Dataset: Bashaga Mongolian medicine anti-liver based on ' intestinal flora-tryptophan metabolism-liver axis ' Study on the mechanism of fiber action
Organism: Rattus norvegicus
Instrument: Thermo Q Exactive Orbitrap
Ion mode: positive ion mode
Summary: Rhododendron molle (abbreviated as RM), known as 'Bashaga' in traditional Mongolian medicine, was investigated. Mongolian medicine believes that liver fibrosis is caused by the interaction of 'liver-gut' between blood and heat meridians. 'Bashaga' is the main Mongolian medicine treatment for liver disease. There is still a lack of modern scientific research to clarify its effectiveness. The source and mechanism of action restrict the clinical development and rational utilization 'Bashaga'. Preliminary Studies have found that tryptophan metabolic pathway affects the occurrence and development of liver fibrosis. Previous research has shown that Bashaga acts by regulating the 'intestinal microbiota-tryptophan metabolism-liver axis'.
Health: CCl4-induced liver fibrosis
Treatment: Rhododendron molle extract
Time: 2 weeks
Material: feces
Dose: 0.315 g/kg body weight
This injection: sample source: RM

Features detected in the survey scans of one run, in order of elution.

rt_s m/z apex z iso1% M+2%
459 404.2826 5.9e5 - - -
459 507.2310 4.9e5 - - -
459 157.1224 3.7e5 - - -
459 255.2106 3.5e5 - - -
461 149.1325 1.4e6 1 11 -
461 135.1169 9.9e5 - - -
461 165.0910 9.8e5 - - -
461 207.1743 9.8e5 - - -
461 348.2289 8.6e5 - - -
461 263.2004 8.2e5 - - -
461 163.1481 7.9e5 - - -
461 485.3237 7.8e5 1 41 -
461 195.1744 7.0e5 - - -
461 476.2744 6.8e5 - - -
461 181.1587 6.3e5 - - -
461 497.3233 6.0e5 - - -
461 471.3096 5.8e5 - - -
461 153.1274 5.5e5 - - -
461 139.1117 5.4e5 - - -
461 245.1898 5.3e5 - - -
461 199.1692 5.2e5 - - -
461 273.2210 4.8e5 - - -
461 185.1537 4.7e5 - - -
461 171.1380 4.3e5 - - -
461 436.2818 4.0e5 - - -
461 123.1170 3.7e5 - - -
461 143.1067 3.7e5 - - -
461 221.1899 3.4e5 - - -
461 137.1325 2.7e5 - - -
461 195.0805 2.5e5 - - -
461 125.0962 2.4e5 - - -
461 111.0807 2.2e5 - - -
463 381.3149 2.3e6 1 33 -
463 295.2265 1.8e6 1 25 -
463 219.1742 1.6e6 - - -
463 409.3462 1.3e6 1 33 -
463 644.4211 1.1e6 1 39 -
463 333.2033 9.6e5 - - -
463 401.2873 8.6e5 - - -
463 201.1637 7.6e5 - - -
463 331.2626 6.6e5 - - -
463 318.7058 6.2e5 - - -
463 683.5056 5.6e5 - - -
463 233.1897 5.6e5 - - -
463 403.3354 5.2e5 - - -
463 420.3103 4.8e5 - - -
463 365.3200 4.6e5 - - -
463 193.1223 4.4e5 - - -
463 193.1587 4.4e5 - - -
463 477.3190 3.5e5 - - -
463 291.2318 3.3e5 - - -
463 313.2521 2.8e5 - - -
463 128.9509 2.8e5 - - -
463 529.3492 2.4e5 - - -
463 171.9930 2.3e5 - - -
465 383.3306 1.9e6 1 30 -
465 371.2581 6.2e5 - - -
465 386.3261 5.1e5 - - -
465 412.3653 4.4e5 - - -
465 407.2941 4.1e5 - - -
465 469.3296 4.1e5 - - -
465 459.3104 2.7e5 - - -
465 672.4149 2.4e5 - - -
465 677.3709 2.4e5 - - -
467 291.1952 1.1e6 - - -
467 658.4002 9.3e5 1 39 -
467 309.2057 5.8e5 - - -
467 325.2369 4.8e5 - - -
467 331.1879 4.3e5 - - -
467 289.2159 3.4e5 - - -
470 370.1885 1.1e6 1 22 30
470 389.3047 8.8e5 1 22 -
470 368.1880 6.9e5 - - -
470 189.1273 5.0e5 - - -
470 413.3412 5.0e5 - - -
470 300.2537 4.0e5 - - -
470 310.2374 4.0e5 - - -
470 411.2149 3.2e5 - - -
470 352.2157 3.2e5 - - -
470 487.3756 2.5e5 - - -
470 125.9864 2.3e5 - - -
472 455.3837 8.2e5 - - -
472 428.3732 7.7e5 - - -
472 283.2454 6.1e5 - - -
472 417.3363 6.0e5 1 33 -
472 367.3357 5.9e5 1 28 -
472 385.3464 5.3e5 - - -
472 429.3733 4.8e5 - - -
472 919.9011 2.7e5 3 104 -
472 461.3256 2.2e5 - - -
474 349.2346 5.0e5 - - -
474 309.2422 4.0e5 - - -
474 728.4052 2.8e5 1 42 -
474 502.3589 2.3e5 - - -
476 441.3727 1.8e6 1 33 -
476 443.1826 1.6e6 1 25 -
476 465.1647 8.1e5 - - -
476 464.3364 6.5e5 - - -
476 328.3207 6.3e5 - - -
476 217.1951 5.3e5 - - -
476 405.3513 4.5e5 - - -
476 327.0775 3.9e5 - - -
476 402.3000 3.7e5 - - -
476 460.2090 3.5e5 - - -
476 461.3626 3.3e5 - - -
478 351.2505 2.5e6 1 18 -
478 311.2578 2.0e6 - - -
478 483.3443 1.3e6 1 32 -
478 297.2422 1.2e6 1 20 -
478 370.2950 7.8e5 - - -
478 261.2212 7.6e5 - - -
478 407.3300 6.6e5 - - -
478 367.2995 4.2e5 - - -
478 368.3156 3.7e5 - - -
478 661.5237 2.5e5 - - -
478 317.2686 2.3e5 - - -
478 179.1430 2.2e5 - - -
480 468.3683 1.9e6 1 28 -
480 455.3516 1.3e6 1 31 -
480 293.2472 1.0e6 - - -
480 437.3411 9.8e5 - - -
480 344.3521 5.9e5 - - -
480 522.3551 5.2e5 - - -
480 278.1875 5.1e5 - - -
480 433.3312 3.2e5 - - -
480 556.3684 2.6e5 - - -
483 431.3116 1.5e6 1 22 -
483 454.3887 1.2e6 - - -
483 413.3035 4.7e5 1 30 -
483 559.4564 3.7e5 - - -
483 581.4383 3.4e5 - - -
483 453.2945 3.0e5 - - -
485 455.3153 7.3e5 - - -
485 485.3249 4.9e5 - - -
485 387.2890 4.7e5 - - -
485 467.3150 4.4e5 - - -
485 421.3097 3.7e5 - - -
485 369.3154 2.9e5 - - -
487 439.3204 2.8e6 1 26 -
487 457.3310 1.4e6 1 27 -
487 399.3619 8.3e5 1 34 -
487 481.3287 5.5e5 1 30 -
487 447.3466 4.0e5 - - -
487 369.2788 3.7e5 - - -
487 200.2450 3.3e5 - - -
487 659.3535 3.2e5 1 43 -
489 438.2976 1.9e6 1 27 -
489 355.2629 1.3e6 1 26 -
489 543.2910 7.6e5 1 33 -
489 383.2943 6.9e5 - - -
489 554.4202 6.8e5 - - -
489 321.2422 4.7e5 - - -
489 282.2790 4.6e5 - - -
489 309.2603 3.7e5 - - -
489 565.2729 3.7e5 - - -
489 354.3001 3.6e5 - - -
489 295.2629 3.0e5 - - -
489 114.0169 2.2e5 - - -
491 441.3725 2.1e6 1 34 -
491 337.2734 1.1e6 - - -
491 353.2679 9.0e5 1 23 -
491 345.2786 5.3e5 - - -
491 312.3623 5.2e5 - - -
491 327.2682 5.1e5 - - -
491 469.2932 5.0e5 - - -
491 144.0655 4.7e5 - - -
491 627.4228 2.7e5 - - -
491 435.3465 2.6e5 - - -
491 203.1430 2.4e5 - - -
494 423.3619 2.0e6 1 33 -
494 225.2212 1.1e6 - - -
494 253.2160 1.0e6 - - -
494 393.2609 8.9e5 - - -
494 217.1951 7.4e5 - - -
494 235.2055 5.9e5 - - -
494 453.3570 4.3e5 - - -
494 702.4627 2.7e5 - - -
494 473.3082 2.5e5 - - -
496 522.3552 2.5e6 1 27 -
496 193.1588 1.9e6 - - -
496 189.1638 1.8e6 1 13 -
496 177.1638 1.5e6 - - -
496 233.1899 1.3e6 - - -
496 219.1743 1.2e6 - - -
496 207.1743 1.2e6 - - -
496 391.3357 1.2e6 - - -
496 203.1794 1.1e6 - - -
496 187.1482 1.1e6 - - -
496 201.1638 1.0e6 - - -
496 221.1900 9.0e5 - - -
496 215.1794 9.0e5 - - -
496 347.2577 8.9e5 - - -
496 245.1899 8.9e5 - - -
496 133.1012 8.7e5 - - -
496 411.3258 6.4e5 1 41 -
496 313.2520 6.3e5 - - -
496 259.2055 6.0e5 - - -
496 515.3346 5.7e5 - - -
496 229.1949 5.1e5 - - -
496 515.3710 5.0e5 - - -
496 247.2055 5.0e5 - - -
496 475.3407 3.7e5 - - -
496 485.3606 3.4e5 - - -
496 405.2997 3.3e5 - - -
496 153.1274 3.3e5 - - -
496 165.1638 3.2e5 - - -
496 177.1274 3.2e5 - - -
496 468.3834 3.1e5 - - -
496 183.1744 3.0e5 - - -
496 105.0703 2.3e5 - - -
496 217.1588 2.2e5 - - -
498 204.1383 1.6e6 - - -
498 175.1482 1.6e6 1 15 -
498 621.3756 1.0e6 - - -
498 599.3936 8.2e5 - - -
498 149.1325 8.0e5 - - -
498 161.1325 7.8e5 - - -
498 163.1481 7.4e5 - - -
498 147.1168 6.5e5 - - -
498 415.3030 6.4e5 - - -
498 337.2370 6.3e5 - - -
498 487.3398 4.9e5 - - -
498 231.1744 4.7e5 - - -
498 119.0858 4.6e5 - - -
498 173.1326 4.3e5 - - -
498 407.3153 4.0e5 - - -
498 159.1168 3.9e5 - - -
498 145.1012 3.7e5 - - -
498 191.1065 2.7e5 - - -
498 343.2630 2.4e5 - - -
500 179.1431 9.5e5 - - -
500 407.3304 6.3e5 1 38 -
500 221.1535 5.0e5 - - -
500 572.4363 4.6e5 - - -
500 716.4416 4.4e5 1 54 -
500 320.1044 4.4e5 - - -
500 258.2427 4.2e5 - - -
500 188.0706 3.8e5 - - -
500 112.5200 3.7e5 - - -
500 319.0961 3.2e5 - - -
500 446.3255 2.8e5 - - -
500 294.2428 2.3e5 - - -
502 295.2266 2.2e6 1 24 -
502 317.2086 2.0e6 - - -
502 608.4303 1.4e6 1 42 -
502 297.2787 9.3e5 - - -
502 528.4105 8.6e5 - - -
502 200.2467 5.1e5 - - -
502 418.2984 3.5e5 - - -
502 412.3418 3.3e5 - - -
502 552.4019 2.9e5 - - -
502 265.1797 2.7e5 - - -
502 403.2840 2.6e5 - - -
502 342.3364 2.4e5 - - -
502 241.2524 2.4e5 - - -
502 465.3572 2.2e5 - - -
504 440.3583 1.4e6 - - -
504 484.3842 1.1e6 - - -
504 377.2691 8.0e5 1 30 -
504 331.2647 4.4e5 - - -
504 389.2681 2.5e5 - - -
507 396.3320 1.1e6 - - -
507 221.1170 6.0e5 - - -
507 468.3078 3.7e5 - - -
507 267.2316 3.6e5 - - -
507 161.0961 3.0e5 - - -
509 431.3246 2.3e6 - - -
509 441.2998 1.5e6 1 38 -
509 335.2790 1.3e6 - - -
509 291.2527 9.1e5 - - -
509 341.2837 8.9e5 - - -
509 379.3048 5.9e5 - - -
509 357.2615 5.8e5 - - -
509 373.2735 5.7e5 1 29 -
509 429.3364 5.6e5 1 26 -
509 312.2531 5.3e5 - - -
509 313.2346 5.2e5 - - -
509 471.3457 5.0e5 1 34 -
509 378.3002 4.8e5 - - -
509 401.2873 4.1e5 - - -
509 499.3389 3.9e5 - - -
509 413.2664 3.1e5 - - -
509 475.2820 3.1e5 - - -
511 330.2636 2.2e6 - - -
511 453.3360 1.3e6 - - -
511 396.2040 1.1e6 - - -
511 351.2503 1.1e6 1 21 -
511 322.2738 9.5e5 - - -
511 435.3256 8.4e5 - - -
511 353.1769 7.2e5 - - -
511 464.3136 7.1e5 - - -
511 211.1692 6.8e5 - - -
511 197.1536 6.0e5 - - -
511 165.1274 5.4e5 - - -
511 398.1992 5.3e5 - - -
511 225.1848 5.1e5 - - -
511 493.2923 5.0e5 - - -
511 167.1431 4.9e5 - - -
511 394.2032 4.8e5 - - -
511 185.1537 4.8e5 - - -
511 394.1804 4.7e5 - - -
511 456.3551 4.6e5 - - -
511 151.1118 4.3e5 - - -
511 183.1380 3.9e5 - - -
511 221.2261 3.9e5 - - -
511 199.1693 3.8e5 - - -
511 417.3361 3.7e5 - - -
511 125.1327 3.7e5 - - -
511 111.1172 3.7e5 - - -
511 181.1587 3.6e5 - - -
511 171.1380 3.5e5 - - -
511 511.3030 3.5e5 - - -
511 343.2214 3.4e5 - - -
511 385.3096 3.3e5 - - -
511 169.1223 3.1e5 - - -
511 179.1795 3.1e5 - - -
511 533.2850 2.9e5 - - -
511 125.0963 2.5e5 - - -
511 137.0961 2.4e5 - - -
511 155.1067 2.2e5 - - -
513 314.2872 5.1e5 - - -
513 603.4250 4.7e5 - - -
515 428.3149 4.1e5 - - -
518 391.3205 1.7e6 1 25 -
518 394.3309 7.1e5 - - -
518 311.2577 7.1e5 - - -
518 265.2525 5.5e5 - - -
518 542.3895 4.6e5 - - -
518 283.2630 4.5e5 - - -
518 112.5200 4.5e5 - - -
518 375.2890 4.3e5 - - -
518 203.1065 3.6e5 - - -
518 717.3950 3.3e5 - - -
518 431.3121 3.0e5 - - -
518 373.3102 2.4e5 - - -
518 251.2369 2.3e5 - - -
520 484.3419 2.0e6 1 35 -
520 501.3551 1.3e6 1 35 -
520 434.3237 6.7e5 - - -
520 247.2419 5.6e5 - - -
520 225.0908 5.4e5 - - -
520 499.3763 4.9e5 1 36 -
520 339.2892 4.5e5 - - -
520 503.3344 3.8e5 1 33 -
520 601.3327 3.8e5 - - -
520 313.2732 3.4e5 - - -
520 469.3294 3.4e5 - - -
520 403.2840 3.3e5 - - -
520 422.3243 3.1e5 - - -
520 110.5221 3.0e5 - - -
520 461.3624 2.7e5 - - -
520 682.4355 2.7e5 - - -
520 163.0754 2.4e5 - - -
520 309.2421 2.2e5 - - -
520 130.1641 2.2e5 - - -
522 391.3354 2.7e6 - - -
522 427.2818 2.5e6 - - -
522 405.2999 1.3e6 - - -
522 568.4269 1.2e6 1 45 13
522 312.6869 1.2e6 - - -
522 245.1899 9.9e5 - - -
522 649.4643 9.8e5 1 33 -
522 498.3634 9.3e5 - - -
522 349.1543 9.3e5 - - -
522 475.3534 9.2e5 - - -
522 313.2523 8.3e5 - - -
522 371.2945 7.9e5 - - -
522 217.1951 7.8e5 - - -
522 259.2055 7.3e5 - - -
522 176.1560 6.5e5 - - -
522 331.2626 5.8e5 - - -
522 327.2679 5.3e5 - - -
522 215.1793 5.2e5 - - -
522 233.1898 5.1e5 - - -
522 451.3543 5.0e5 - - -
522 209.0960 4.3e5 - - -
522 231.2108 4.0e5 - - -
522 463.3414 3.5e5 - - -
522 144.1747 2.4e5 - - -
522 263.2005 2.3e5 - - -
524 481.3290 5.7e5 - - -
524 146.0600 4.8e5 - - -
524 192.0654 3.4e5 - - -
524 391.2842 3.0e5 - - -
524 440.3239 2.8e5 - - -
524 231.1743 2.5e5 - - -
526 371.3670 1.6e6 - - -
526 454.3374 1.1e6 - - -
526 369.2787 9.7e5 - - -
526 387.2891 7.2e5 - - -
526 209.1899 5.7e5 - - -
526 349.2347 4.3e5 - - -
526 407.3304 4.2e5 - - -
526 422.3496 4.2e5 - - -
526 481.2926 2.8e5 - - -
526 498.3261 2.6e5 - - -
526 774.4827 2.5e5 - - -
526 340.3571 2.5e5 - - -
528 383.2943 2.5e6 1 29 -
528 401.3048 9.9e5 - - -
